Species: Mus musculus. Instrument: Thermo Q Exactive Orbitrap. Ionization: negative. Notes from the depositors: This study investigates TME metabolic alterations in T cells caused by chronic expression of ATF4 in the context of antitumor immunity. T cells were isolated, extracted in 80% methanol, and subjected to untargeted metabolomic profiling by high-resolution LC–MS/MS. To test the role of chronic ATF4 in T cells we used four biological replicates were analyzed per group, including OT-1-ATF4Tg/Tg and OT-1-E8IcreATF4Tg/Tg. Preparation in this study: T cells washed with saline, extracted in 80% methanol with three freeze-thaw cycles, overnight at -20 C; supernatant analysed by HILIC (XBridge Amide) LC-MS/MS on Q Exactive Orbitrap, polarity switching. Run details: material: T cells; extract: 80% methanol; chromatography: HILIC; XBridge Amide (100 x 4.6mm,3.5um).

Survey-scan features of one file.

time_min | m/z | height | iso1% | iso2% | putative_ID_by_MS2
15.98 | 96.970 | 1.0e6 | - | - |
16.03 | 89.025 | 4.3e7 | - | - |
16.03 | 119.035 | 6.0e6 | - | - |
16.06 | 60.017 | 1.7e6 | - | - |
16.06 | 117.019 | 6.2e5 | - | - | C4H5O4-
16.15 | 60.017 | 1.6e6 | - | - |
16.21 | 117.019 | 6.6e5 | - | - | C4H5O4-
16.21 | 74.025 | 6.5e5 | - | - |
16.24 | 87.009 | 7.1e5 | - | - |
16.29 | 90.028 | 1.5e6 | - | - |
16.29 | 116.036 | 5.8e5 | - | - |
16.32 | 102.020 | 5.3e5 | - | - |
16.41 | 60.017 | 1.7e6 | - | - |
16.44 | 89.025 | 4.4e7 | 3 | - |
16.47 | 96.970 | 1.0e6 | - | - |
16.47 | 88.041 | 8.9e5 | - | - | C3H6NO2-
16.47 | 87.009 | 7.4e5 | - | - |
16.49 | 119.035 | 5.7e6 | - | - |
16.55 | 60.017 | 1.7e6 | - | - |
16.55 | 75.009 | 8.9e5 | - | - |
16.58 | 121.029 | 1.2e6 | - | - |
16.58 | 87.009 | 7.8e5 | - | - |
16.61 | 61.018 | 7.4e5 | - | - |
16.67 | 96.970 | 1.1e6 | - | - |
16.84 | 96.970 | 1.1e6 | - | - |
16.87 | 60.017 | 1.8e6 | - | - |
16.87 | 75.009 | 8.8e5 | - | - |
16.90 | 115.040 | 5.1e5 | - | - | C5H7O3-
16.95 | 173.104 | 9.8e5 | 7 | - | C6H14N4O2 [M-H]-
16.95 | 116.035 | 6.3e5 | - | - |
16.98 | 75.009 | 9.0e5 | - | - |
16.98 | 61.018 | 7.4e5 | - | - |
17.01 | 89.025 | 4.5e7 | - | - |
17.01 | 122.025 | 1.4e6 | - | - | C6H4NO2-
17.01 | 87.009 | 7.6e5 | - | - |
17.04 | 117.019 | 6.3e5 | - | - | C4H5O4-
17.07 | 92.035 | 5.8e5 | - | - |
17.21 | 121.029 | 1.3e6 | - | - |
17.21 | 88.041 | 8.8e5 | - | - | C3H6NO2-
17.24 | 61.018 | 7.5e5 | - | - |
17.30 | 87.009 | 7.7e5 | - | - |
17.33 | 75.009 | 9.4e5 | - | - |
17.38 | 130.087 | 3.4e7 | - | - |
17.41 | 116.072 | 1.2e7 | - | - | C5H10NO2-
17.41 | 87.009 | 7.8e5 | - | - |
17.41 | 92.035 | 5.9e5 | - | - |
17.44 | 74.025 | 6.7e5 | - | - |
17.44 | 115.040 | 5.4e5 | - | - |
17.47 | 96.970 | 1.0e6 | - | - |
17.61 | 60.017 | 1.8e6 | - | - |
17.61 | 61.018 | 8.9e5 | - | - |
17.61 | 74.025 | 6.3e5 | - | - |
17.64 | 96.970 | 1.0e6 | - | - |
17.67 | 89.025 | 4.6e7 | - | - |
17.67 | 122.025 | 1.5e6 | - | - | C6H4NO2-
17.67 | 75.009 | 9.3e5 | - | - |
17.70 | 121.029 | 1.3e6 | - | - |
17.70 | 74.025 | 6.4e5 | - | - |
17.73 | 61.018 | 7.8e5 | - | - |
17.96 | 60.017 | 1.8e6 | - | - |
17.96 | 87.009 | 8.4e5 | - | - |
18.04 | 96.970 | 1.1e6 | - | - |
18.07 | 121.029 | 1.4e6 | - | - |
18.07 | 75.009 | 9.4e5 | - | - |
18.16 | 89.025 | 4.7e7 | - | - |
18.16 | 121.029 | 1.3e6 | - | - |
18.27 | 75.009 | 8.8e5 | - | - |
18.30 | 61.018 | 8.3e5 | - | - |
18.30 | 92.035 | 6.3e5 | - | - |
18.30 | 74.025 | 5.5e5 | - | - |
18.36 | 96.970 | 1.1e6 | - | - |
18.39 | 60.017 | 1.7e6 | - | - |
18.39 | 75.009 | 1.0e6 | - | - |
18.42 | 89.025 | 5.1e7 | - | - |
18.42 | 122.025 | 1.6e6 | - | - | C6H4NO2-
18.45 | 119.035 | 6.2e6 | - | - |
18.45 | 103.040 | 6.7e5 | - | - | C4H7O3-
18.50 | 96.970 | 1.1e6 | - | - |
18.62 | 75.009 | 8.4e5 | - | - |
18.68 | 121.029 | 1.5e6 | - | - |
18.70 | 87.009 | 8.4e5 | - | - |
18.79 | 90.028 | 1.7e6 | - | - |
18.93 | 61.018 | 7.7e5 | - | - |
18.96 | 131.091 | 1.7e6 | - | - |
18.96 | 60.017 | 1.6e6 | - | - |
18.96 | 87.009 | 8.2e5 | - | - |
18.99 | 89.025 | 5.0e7 | - | - |
19.02 | 121.029 | 1.5e6 | - | - |
19.02 | 61.018 | 8.3e5 | - | - |
19.08 | 96.970 | 1.2e6 | - | - |
19.11 | 75.009 | 8.9e5 | - | - |
19.11 | 92.035 | 6.5e5 | - | - |
19.11 | 88.041 | 6.1e5 | - | - |
19.14 | 89.025 | 5.1e7 | 3 | - |
19.14 | 87.009 | 8.9e5 | - | - |
19.19 | 75.009 | 8.4e5 | - | - |
19.22 | 60.017 | 1.6e6 | - | - |
19.25 | 121.029 | 1.5e6 | - | - |
19.25 | 61.018 | 7.6e5 | - | - |
19.31 | 90.028 | 1.5e6 | - | - |
